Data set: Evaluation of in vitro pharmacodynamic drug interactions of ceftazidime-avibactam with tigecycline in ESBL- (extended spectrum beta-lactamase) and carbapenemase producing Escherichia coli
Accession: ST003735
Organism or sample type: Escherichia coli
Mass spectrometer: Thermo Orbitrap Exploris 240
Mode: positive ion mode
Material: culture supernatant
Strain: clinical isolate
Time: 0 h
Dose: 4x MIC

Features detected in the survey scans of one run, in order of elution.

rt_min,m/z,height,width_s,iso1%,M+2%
13.03,130.0973,1.6e6,8,-,-
13.03,102.0549,9.8e5,222,-,-
13.03,60.0555,8.8e5,6,-,-
13.03,112.0868,6.9e5,9,-,-
13.05,176.1158,7.7e6,6,7,-
13.05,175.1148,5.1e6,5,6,10
13.05,175.1237,4.4e6,8,-,-
13.05,399.2382,1.8e6,9,18,-
13.05,197.1007,9.4e5,9,-,-
13.05,175.1265,9.4e5,8,-,-
13.05,512.2934,8.1e5,6,-,-
13.06,166.0861,6.2e6,19,-,-
13.06,72.0807,3.5e6,15,-,-
13.10,188.1756,3.4e6,7,11,-
13.11,285.0845,1.8e6,9,10,-
13.11,227.1138,1.3e6,8,-,-
13.13,401.2142,1.1e6,6,21,-
13.13,201.1108,6.5e5,6,31,-
13.13,429.2455,5.9e5,7,-,-
13.14,416.1663,1.5e6,6,18,-
13.14,311.1733,6.3e5,3,-,-
13.14,310.1636,6.1e5,5,-,-
13.16,416.2251,7.8e5,12,19,-
13.16,372.2240,6.7e5,9,-,-
13.17,166.0861,6.2e6,38,-,-
13.17,244.1654,5.9e6,15,12,3
13.17,120.0654,3.3e6,25,-,-
13.17,303.1120,3.1e6,6,11,4
13.17,156.0766,1.8e6,40,7,-
13.19,118.0861,5.0e6,17,-,-
13.19,479.7239,8.4e5,8,42,-
13.20,74.0599,1.2e6,16,-,-
13.20,256.6449,9.3e5,5,-,-
13.22,131.1289,6.5e6,4,-,-
13.22,272.1716,1.8e6,18,13,-
13.22,512.2821,1.1e6,8,26,-
13.23,346.2082,2.2e6,8,19,-
13.23,157.1082,1.6e6,6,-,-
13.23,258.1943,6.2e5,5,-,-
13.25,153.1327,5.9e6,4,-,-
13.25,213.0981,1.7e6,6,-,-
13.25,286.1508,8.2e5,6,-,-
13.25,477.2703,7.8e5,6,36,-
13.27,148.1096,4.7e6,10,-,-
13.27,136.1062,2.0e6,9,-,-
13.27,101.1072,1.5e6,9,-,-
13.28,228.4162,7.6e5,13,-,-
13.28,284.1715,6.6e5,9,-,-
13.30,269.1494,2.3e6,9,13,-
13.30,147.1071,2.0e6,6,-,-
13.30,147.0880,2.0e6,5,-,-
13.30,173.1283,1.9e6,12,11,-
13.30,147.1360,1.3e6,7,-,-
13.30,371.2320,1.0e6,12,28,-
13.30,147.1379,8.2e5,10,-,-
13.30,373.2079,7.6e5,7,-,-
13.30,317.1929,7.0e5,9,-,-
13.31,358.2082,1.6e6,12,-,-
13.33,439.2183,3.7e6,6,22,-
13.34,147.1092,3.4e6,6,-,-
13.34,70.0649,3.0e6,7,-,-
13.34,147.1187,1.2e6,11,-,-
13.34,467.2244,6.7e5,5,-,-
13.36,290.1456,5.4e6,6,12,-
13.36,225.1266,4.0e6,13,10,6
13.36,277.1391,2.8e6,6,10,-
13.36,542.2925,1.4e6,10,30,-
13.36,459.2670,7.8e5,7,26,-
13.37,333.2129,5.6e6,7,16,-
13.39,375.2236,4.4e6,7,18,4
13.39,490.2503,3.7e6,6,21,-
13.39,103.1229,8.3e5,7,-,-
13.40,86.0963,6.7e6,22,6,-
13.40,507.2774,3.1e6,10,50,-
13.40,695.3277,1.0e6,15,81,-
13.40,569.7773,9.0e5,20,56,-
13.40,396.2365,7.3e5,14,-,-
13.42,557.3035,2.5e6,9,27,-
13.42,331.2086,1.4e6,8,-,-
13.43,218.1498,2.8e6,7,10,-
13.43,494.3082,8.4e5,11,-,-
13.43,388.2188,6.2e5,8,-,-
13.45,285.2031,4.2e6,8,12,-
13.45,662.3116,6.1e5,21,82,-
13.45,247.6578,6.1e5,8,-,-
13.45,205.1182,6.0e5,7,-,-
13.47,90.0548,3.8e6,7,-,-
13.47,72.0806,3.2e6,16,-,-
13.47,258.1447,8.3e5,6,16,-
13.47,143.1053,7.1e5,7,-,-
13.47,539.7727,6.0e5,8,51,-
13.48,249.0452,1.9e6,6,-,-
13.48,241.0310,1.8e6,6,7,10
13.48,245.0381,1.2e6,7,-,-
13.50,118.0861,4.8e6,49,-,-
13.50,106.0498,1.5e6,34,-,-
13.50,278.6510,6.8e5,8,28,-
13.51,304.1613,2.0e6,6,14,-
13.51,304.1744,7.3e5,6,-,-
13.54,70.0650,3.8e6,12,-,-
13.56,690.3121,1.3e6,11,58,-
13.57,213.0981,5.8e6,6,9,-
13.59,90.0548,3.9e6,16,-,-
13.59,555.2770,1.3e6,8,27,-
13.59,526.2434,6.7e5,9,21,-
13.59,251.1916,6.6e5,10,36,-
13.60,501.3755,1.2e6,11,25,-
13.60,427.7092,1.1e6,13,44,-
13.60,289.1868,8.3e5,9,16,-
13.62,397.2557,2.7e6,10,18,-
13.62,290.1457,1.5e6,5,11,-
13.62,243.1087,1.4e6,9,11,8
13.62,74.0599,1.2e6,13,-,-
13.63,277.1392,2.0e6,6,14,-
13.63,409.7527,6.1e5,8,38,-
13.65,72.0807,3.2e6,6,-,-
13.66,247.1533,8.1e5,7,-,-
13.66,354.1770,8.0e5,8,18,-
13.66,360.1988,7.1e5,7,-,-
13.68,276.1554,2.1e6,6,12,-
13.73,70.0650,7.3e6,20,4,-
13.73,490.2506,2.2e6,7,20,4
13.76,262.1396,2.9e6,7,15,-
13.76,301.2233,2.5e6,16,15,-
13.76,240.1707,7.5e5,7,15,-
13.76,258.1944,6.9e5,7,13,-
13.77,129.1022,4.3e6,7,-,-
13.79,115.0865,4.6e6,5,-,-
13.79,588.4074,2.8e6,8,32,6
13.79,294.7075,2.5e6,8,31,-
13.79,74.0599,1.1e6,4,-,-
13.82,275.1713,6.4e6,7,17,-
13.82,266.1662,6.6e5,8,-,-
13.82,439.1953,6.3e5,7,38,-
13.82,526.2981,6.1e5,9,27,-
13.83,72.0807,3.2e6,11,-,-
13.83,243.1087,2.2e6,7,9,-
13.83,450.7122,5.9e5,8,44,-
13.85,120.0654,3.2e6,10,-,-
13.85,133.0971,3.0e6,9,-,-
13.85,577.7751,7.6e5,13,66,-
13.85,374.2145,6.2e5,7,19,-
13.88,425.2618,4.0e6,10,18,3
13.88,213.1347,1.1e6,9,25,-
13.88,425.2142,7.1e5,7,24,-
13.90,166.0862,5.9e6,16,-,-
13.90,277.1637,8.8e5,10,10,-
13.90,256.6450,7.5e5,10,-,-
13.90,390.2096,5.9e5,9,-,-
13.91,200.1393,1.9e6,8,10,-
13.91,219.1472,1.0e6,13,-,-
13.91,467.7059,7.7e5,7,47,-
13.93,72.0807,3.3e6,6,-,-
13.94,90.0549,4.0e6,9,-,-
13.94,360.1990,1.2e6,6,11,-
13.94,218.1432,7.4e5,12,-,-
13.94,218.1442,7.0e5,8,-,-
13.96,86.0963,5.3e6,17,-,-
13.96,120.0654,3.3e6,11,-,-
13.96,690.3122,2.4e6,15,79,-
13.96,479.2229,6.2e5,7,47,-
13.97,74.0599,1.2e6,13,-,-
13.99,72.0807,3.1e6,15,-,-
14.00,201.1234,2.8e6,6,9,-
14.07,294.1480,7.7e6,9,12,5
14.07,86.0963,5.0e6,14,-,-
14.07,577.2823,6.9e5,7,25,-
14.07,88.0392,6.3e5,4,-,-
14.08,230.1498,6.5e5,12,-,-
14.10,106.0498,1.4e6,18,-,-
14.10,334.1607,8.9e5,6,16,-
14.11,489.2412,6.9e5,6,-,-
14.11,289.1617,6.0e5,7,-,-
14.13,120.0654,3.2e6,11,-,-
14.13,393.1986,6.9e5,7,47,-
14.13,405.1980,6.6e5,7,22,-
14.14,88.0392,3.5e6,8,4,-
14.14,290.1458,1.6e6,5,11,-
14.14,371.0250,1.2e6,6,8,-
14.14,503.3185,8.8e5,7,21,-
14.14,405.2090,8.6e5,6,22,-
14.14,256.6450,8.3e5,6,-,-
14.14,252.1630,7.4e5,7,33,-
14.16,512.2825,7.6e5,8,-,-
14.19,361.1828,3.3e6,6,16,-
14.19,72.0807,3.1e6,7,-,-
14.19,275.1713,8.7e5,6,12,-
14.19,303.1774,8.1e5,9,16,-
14.19,305.1585,6.4e5,6,-,-
14.20,425.2141,3.0e6,6,19,-
14.20,333.1403,1.4e6,7,15,-
14.22,262.1509,6.4e6,6,9,-
14.22,532.2722,6.7e5,6,27,-
14.22,192.0866,6.2e5,20,-,-
14.23,90.0548,3.7e6,10,-,-
14.23,262.1397,2.3e6,5,11,-
14.23,117.0738,1.5e6,4,-,-
14.25,222.6557,6.1e5,10,27,-
14.27,130.0861,3.9e6,12,-,-
14.27,718.8648,2.0e6,14,78,-
